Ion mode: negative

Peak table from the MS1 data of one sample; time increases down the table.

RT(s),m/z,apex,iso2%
731,272.089,4.2e4,-
731,397.044,4.2e4,-
731,185.119,4.1e4,-
731,509.060,4.0e4,-
731,303.037,3.9e4,-
731,180.990,3.9e4,-
731,335.063,3.7e4,-
731,208.938,3.6e4,-
731,278.999,3.5e4,-
732,408.048,7.2e4,-
732,388.967,4.8e4,-
732,304.983,3.5e5,6
732,217.036,1.4e5,-
732,445.009,1.3e5,-
732,111.020,7.1e4,-
732,96.009,5.6e4,-
732,391.983,4.8e4,-
732,135.036,4.6e4,-
732,434.019,4.0e4,-
732,304.068,3.7e4,-
734,392.037,6.0e4,-
734,293.052,1.3e5,-
734,194.928,1.1e5,-
734,118.942,8.9e4,-
734,603.909,3.8e4,-
735,174.041,1.2e5,-
735,216.910,7.0e4,-
735,138.971,7.0e4,-
735,272.993,5.0e4,-
735,344.979,4.9e4,-
735,174.938,4.2e4,-
735,275.093,3.8e4,-
737,98.956,3.7e4,-
739,290.968,1.2e5,-
740,375.039,5.6e4,-
740,372.972,3.6e5,6
740,365.037,1.6e5,-
740,371.976,1.0e5,-
742,87.009,4.7e5,-
742,191.011,1.6e5,-
